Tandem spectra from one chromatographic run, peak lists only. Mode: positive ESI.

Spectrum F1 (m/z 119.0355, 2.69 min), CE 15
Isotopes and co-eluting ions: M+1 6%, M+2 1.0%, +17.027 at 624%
# mz	intensity
103.051	1000
104.062	308
105.051	569

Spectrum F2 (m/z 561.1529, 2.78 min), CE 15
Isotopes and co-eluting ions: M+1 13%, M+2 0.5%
# mz	intensity
137.047	68
159.028	1000
160.031	358
161.033	43
291.069	365
292.072	293
293.074	96

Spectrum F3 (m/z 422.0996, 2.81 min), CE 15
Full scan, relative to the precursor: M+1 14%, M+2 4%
# mz	intensity
119.036	52
137.046	991
174.993	783
175.996	65
193.001	102
193.006	80
311.031	1000
312.027	89
312.033	186
315.025	32

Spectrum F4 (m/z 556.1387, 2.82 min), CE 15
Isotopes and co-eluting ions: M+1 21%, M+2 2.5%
# mz	intensity
137.046	47
159.028	1000
291.069	620
311.030	71

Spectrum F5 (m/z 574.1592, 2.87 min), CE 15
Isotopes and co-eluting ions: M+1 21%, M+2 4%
# mz	intensity
159.028	123
174.039	1000
175.043	77
291.069	51
306.080	998
307.045	95
307.081	108
307.087	67

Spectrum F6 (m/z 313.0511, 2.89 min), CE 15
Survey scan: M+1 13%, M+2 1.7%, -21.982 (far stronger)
# mz	intensity
166.067	30
181.010	1000
182.014	58
190.968	32
192.983	39
313.051	103

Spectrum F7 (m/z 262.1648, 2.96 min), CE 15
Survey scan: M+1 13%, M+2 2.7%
# mz	intensity
126.950	209
137.045	329
144.103	262
145.050	267
174.991	350
190.964	1000
192.982	973
204.123	253
208.975	209
262.164	314

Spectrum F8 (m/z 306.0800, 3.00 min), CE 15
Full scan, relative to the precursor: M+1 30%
# mz	intensity
116.018	145
130.049	99
140.017	87
155.081	107
162.022	84
174.038	1000
185.036	245
209.872	256
231.044	222
257.075	67

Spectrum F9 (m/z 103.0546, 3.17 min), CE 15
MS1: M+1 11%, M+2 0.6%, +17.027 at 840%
# mz	intensity
101.041	657
103.057	1000

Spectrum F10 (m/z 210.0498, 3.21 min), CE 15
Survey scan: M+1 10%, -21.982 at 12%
# mz	intensity
132.902	693
138.090	471
145.990	1000
149.908	902
150.913	775
163.956	449
166.078	686
175.054	451
185.931	843
186.923	921

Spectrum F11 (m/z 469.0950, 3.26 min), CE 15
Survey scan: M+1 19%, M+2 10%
# mz	intensity
136.061	688
160.044	518
174.039	1000
207.101	682
210.051	659
279.094	635
291.133	494
357.193	482
417.137	529
425.197	471

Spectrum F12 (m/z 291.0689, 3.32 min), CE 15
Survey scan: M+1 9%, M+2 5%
# mz	intensity
134.941	77
147.046	79
159.029	562
161.072	1000
162.071	171
165.068	72
190.990	72
200.106	65
235.115	65
274.132	67

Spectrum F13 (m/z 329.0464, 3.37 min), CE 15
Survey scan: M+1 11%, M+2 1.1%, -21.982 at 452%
# mz	intensity
106.014	787
115.086	817
140.042	906
175.116	847
192.072	757
197.005	1000
197.012	829
197.965	847
269.842	757
290.204	743

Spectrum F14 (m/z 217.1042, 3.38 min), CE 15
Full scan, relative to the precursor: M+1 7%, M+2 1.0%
# mz	intensity
102.093	604
122.071	729
132.081	1000
133.088	686
133.897	750
136.930	620
144.024	433
146.072	688
159.964	479
217.102	938

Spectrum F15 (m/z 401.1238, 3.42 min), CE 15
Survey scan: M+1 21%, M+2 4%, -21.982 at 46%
# mz	intensity
265.110	52
284.048	47
298.060	358
299.066	54
314.056	1000
315.058	171
316.059	46
327.087	643
328.092	73
329.089	40

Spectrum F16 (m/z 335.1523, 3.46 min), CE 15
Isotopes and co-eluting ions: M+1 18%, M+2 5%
# mz	intensity
110.070	529
116.017	303
122.071	1000
124.083	523
127.034	751
130.049	303
165.080	319
235.100	462
297.084	328
317.027	347

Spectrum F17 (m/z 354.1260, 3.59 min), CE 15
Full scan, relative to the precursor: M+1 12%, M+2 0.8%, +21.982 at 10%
# mz	intensity
110.072	191
124.076	244
124.087	198
158.084	202
199.021	221
212.012	179
254.844	240
273.988	176
279.091	298
354.124	1000

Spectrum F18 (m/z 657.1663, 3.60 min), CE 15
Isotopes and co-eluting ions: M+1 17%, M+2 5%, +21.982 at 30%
# mz	intensity
130.049	459
177.031	385
200.073	336
231.043	1000
231.049	390
528.205	333
582.221	562
612.227	347
651.641	406
657.168	471

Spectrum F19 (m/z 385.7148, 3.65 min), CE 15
# mz	intensity
110.073	728
129.024	527
136.061	471
158.093	724
249.061	1000
250.063	571
272.135	438
275.307	447
371.247	500
382.144	438

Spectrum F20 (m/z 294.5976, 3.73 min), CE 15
# mz	intensity
110.069	446
121.064	763
136.063	737
139.097	449
144.047	1000
148.191	788
171.858	500
194.057	600
233.861	525
265.111	600

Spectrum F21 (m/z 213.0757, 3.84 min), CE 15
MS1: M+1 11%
# mz	intensity
112.919	701
113.116	633
132.078	1000
132.901	547
133.916	482
150.970	468
168.912	468
170.085	702
190.968	936
213.072	468

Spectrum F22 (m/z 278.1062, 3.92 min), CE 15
# mz	intensity
112.023	66
114.037	59
123.082	58
124.088	123
128.062	63
183.036	122
201.047	1000
202.049	91
250.113	96
278.104	79

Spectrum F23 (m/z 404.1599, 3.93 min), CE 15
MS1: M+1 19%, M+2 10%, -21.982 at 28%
# mz	intensity
163.998	163
164.004	441
165.009	211
191.995	245
192.058	291
207.080	318
271.084	290
301.097	380
317.092	1000
318.096	288

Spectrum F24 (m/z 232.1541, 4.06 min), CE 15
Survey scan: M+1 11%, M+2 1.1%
# mz	intensity
116.908	183
128.944	340
132.905	1000
132.979	183
140.885	170
144.100	360
150.913	484
151.906	196
155.093	281
191.947	209

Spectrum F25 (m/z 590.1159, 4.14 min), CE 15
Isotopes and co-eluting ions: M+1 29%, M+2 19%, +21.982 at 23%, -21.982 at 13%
# mz	intensity
181.064	254
362.045	245
443.061	1000
444.070	249
461.073	439
504.760	249
509.074	245
542.936	254
572.102	631
590.114	662

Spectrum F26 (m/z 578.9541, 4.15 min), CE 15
# mz	intensity
110.074	1000
129.102	697
130.050	707
334.151	542
394.168	578
467.242	771
479.198	596
522.263	569
559.286	688
563.606	504

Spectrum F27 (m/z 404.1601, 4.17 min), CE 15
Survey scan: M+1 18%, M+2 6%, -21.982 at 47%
# mz	intensity
148.007	240
164.002	251
165.009	137
191.996	303
192.057	214
207.080	334
301.097	154
317.092	1000
318.096	148
404.159	136

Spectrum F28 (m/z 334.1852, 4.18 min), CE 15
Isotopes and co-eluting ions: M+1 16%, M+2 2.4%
# mz	intensity
109.065	484
110.070	67
111.044	55
125.018	99
126.025	255
137.060	353
155.069	106
185.099	1000
211.095	69
334.188	261

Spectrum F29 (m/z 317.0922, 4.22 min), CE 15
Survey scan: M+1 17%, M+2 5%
# mz	intensity
134.985	537
145.073	492
155.081	702
161.134	463
174.020	1000
204.892	522
232.825	522
241.126	492
289.152	672
299.149	627

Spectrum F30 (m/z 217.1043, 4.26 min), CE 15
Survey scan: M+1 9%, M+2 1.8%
# mz	intensity
113.964	188
118.916	127
118.920	275
120.084	253
137.026	143
141.009	143
148.923	175
154.910	123
183.032	221
217.102	1000

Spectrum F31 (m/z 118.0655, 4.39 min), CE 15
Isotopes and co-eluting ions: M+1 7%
# mz	intensity
116.050	209
118.065	1000
118.069	279

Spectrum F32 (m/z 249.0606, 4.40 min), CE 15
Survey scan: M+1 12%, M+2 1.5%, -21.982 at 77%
# mz	intensity
118.996	231
132.906	439
135.065	207
136.062	781
149.906	713
150.915	318
169.910	231
192.054	352
196.917	309
249.061	1000

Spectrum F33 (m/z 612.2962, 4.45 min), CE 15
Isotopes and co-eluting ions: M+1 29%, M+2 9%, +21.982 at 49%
# mz	intensity
127.088	101
171.112	129
231.043	143
238.119	129
249.063	103
260.119	81
260.123	151
335.172	223
353.181	147
612.295	1000

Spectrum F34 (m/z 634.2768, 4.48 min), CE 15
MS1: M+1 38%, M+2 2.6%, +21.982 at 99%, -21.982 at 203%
# mz	intensity
249.056	224
250.062	289
347.176	174
506.098	310
509.504	332
521.259	156
527.740	142
553.243	151
602.243	151
634.273	1000

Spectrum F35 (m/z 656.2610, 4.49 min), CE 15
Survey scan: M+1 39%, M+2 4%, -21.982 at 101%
# mz	intensity
391.951	348
393.888	410
457.212	357
512.200	367
533.840	353
582.224	625
583.238	468
612.230	1000
627.494	358
656.253	478

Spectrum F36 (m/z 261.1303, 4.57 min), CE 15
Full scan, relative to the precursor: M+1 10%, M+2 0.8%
# mz	intensity
130.066	59
137.045	41
144.080	65
152.062	49
164.043	66
193.870	46
194.070	53
220.028	40
248.091	63
261.130	1000

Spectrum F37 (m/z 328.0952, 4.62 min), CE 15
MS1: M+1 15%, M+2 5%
# mz	intensity
122.071	162
135.093	154
140.014	169
140.018	1000
148.087	173
193.101	188
221.167	148
262.129	155
283.967	180
312.166	191

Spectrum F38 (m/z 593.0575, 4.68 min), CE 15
# mz	intensity
129.102	624
129.106	583
169.132	830
400.211	722
421.193	487
539.526	594
559.533	668
568.034	1000
568.287	545
568.299	545

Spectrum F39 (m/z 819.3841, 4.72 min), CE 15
# mz	intensity
461.087	58
600.569	65
785.363	86
795.040	102
799.716	59
809.389	75
809.717	96
810.033	76
810.056	65
819.384	1000

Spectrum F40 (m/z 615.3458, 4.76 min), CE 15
# mz	intensity
131.046	231
136.063	267
146.063	269
174.056	325
338.133	243
408.215	251
477.013	279
545.249	239
613.098	267
615.342	1000

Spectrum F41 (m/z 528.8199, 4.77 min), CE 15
# mz	intensity
110.070	387
110.075	392
129.102	1000
140.020	483
173.090	513
178.054	396
213.118	355
282.024	396
323.941	419
477.679	385

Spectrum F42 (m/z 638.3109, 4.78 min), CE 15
# mz	intensity
122.071	489
149.083	160
150.088	189
211.235	186
412.148	469
476.251	176
538.198	167
541.226	1000
544.229	346
577.756	220

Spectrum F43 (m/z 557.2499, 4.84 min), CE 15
# mz	intensity
110.069	1000
136.076	504
191.078	583
195.080	525
281.121	489
346.114	475
467.229	475
495.219	615
501.253	425
541.921	439

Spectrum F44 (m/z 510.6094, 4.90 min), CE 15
# mz	intensity
110.073	744
129.101	764
141.067	510
196.104	484
197.103	532
284.076	510
339.011	644
339.019	1000
446.264	501
491.277	493

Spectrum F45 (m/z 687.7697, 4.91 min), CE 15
# mz	intensity
234.995	590
385.048	423
477.043	360
508.733	424
509.228	507
585.228	526
614.728	954
615.232	929
675.317	610
687.772	1000

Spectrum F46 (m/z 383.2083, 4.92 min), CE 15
# mz	intensity
119.048	1000
128.033	557
136.077	722
191.119	557
210.968	600
237.838	628
260.206	600
297.115	628
324.695	571
372.023	929

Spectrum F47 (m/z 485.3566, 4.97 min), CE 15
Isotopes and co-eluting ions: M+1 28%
# mz	intensity
102.091	279
112.087	362
169.098	392
184.166	344
199.110	244
371.744	349
374.717	296
434.328	231
481.239	296
485.354	1000

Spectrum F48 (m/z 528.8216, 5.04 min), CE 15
# mz	intensity
129.104	1000
138.055	493
213.125	366
251.138	373
327.083	449
442.216	391
444.195	535
466.214	373
504.724	348
519.821	396

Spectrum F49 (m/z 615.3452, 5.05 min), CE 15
# mz	intensity
129.103	736
146.064	338
202.077	361
303.098	962
374.136	649
401.161	356
573.787	663
575.742	375
615.341	969
615.352	1000

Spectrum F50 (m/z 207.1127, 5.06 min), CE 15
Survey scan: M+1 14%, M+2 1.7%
# mz	intensity
103.052	243
104.960	178
120.080	698
130.907	297
132.903	431
138.016	269
149.907	1000
149.911	218
150.915	323
167.915	422

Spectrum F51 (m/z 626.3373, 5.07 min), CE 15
# mz	intensity
110.070	573
141.101	1000
427.200	504
513.064	581
561.923	530
564.793	521
569.269	515
582.946	974
608.643	581
613.284	566

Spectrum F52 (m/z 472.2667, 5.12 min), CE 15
# mz	intensity
112.086	628
136.078	709
152.105	791
325.101	619
327.017	1000
343.233	618
452.246	907
454.233	651
454.765	756
465.153	826

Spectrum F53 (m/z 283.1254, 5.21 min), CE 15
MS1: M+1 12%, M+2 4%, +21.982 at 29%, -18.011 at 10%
# mz	intensity
159.090	361
170.061	361
171.095	324
184.087	1000
192.872	311
208.249	407
209.871	602
214.095	944
218.885	333
238.104	444

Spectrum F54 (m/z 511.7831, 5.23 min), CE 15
# mz	intensity
114.080	521
115.088	726
122.073	556
132.084	556
222.122	1000
372.234	641
488.530	684
501.234	581
501.776	547
505.229	615

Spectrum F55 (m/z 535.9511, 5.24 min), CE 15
# mz	intensity
126.056	294
129.102	1000
249.154	370
256.986	344
329.176	360
416.842	350
430.737	304
450.762	360
458.702	466
509.779	299

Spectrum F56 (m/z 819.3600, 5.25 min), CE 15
# mz	intensity
635.009	516
665.778	497
673.697	654
707.257	1000
776.371	535
800.977	541
806.112	503
809.094	698
811.631	673
814.878	522

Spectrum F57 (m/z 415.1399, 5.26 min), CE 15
# mz	intensity
110.072	860
120.047	776
129.104	892
130.086	876
136.074	1000
184.106	844
223.865	812
298.146	780
375.786	860
377.685	924

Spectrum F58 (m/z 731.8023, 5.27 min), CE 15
# mz	intensity
674.790	90
675.279	163
687.300	202
719.018	116
723.281	134
723.299	204
723.785	127
723.802	157
724.287	91
731.803	1000

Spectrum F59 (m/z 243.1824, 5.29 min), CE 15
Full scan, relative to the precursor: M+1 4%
# mz	intensity
102.091	1000
102.937	84
115.053	77
118.067	71
122.044	60
128.107	91
130.065	128
142.065	117
165.994	57
182.095	57

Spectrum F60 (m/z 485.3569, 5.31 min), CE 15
# mz	intensity
102.092	371
128.106	92
129.101	76
244.116	79
302.122	80
302.198	70
308.899	96
463.211	87
463.223	67
485.358	1000

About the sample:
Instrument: Waters SYNAPT G2-S
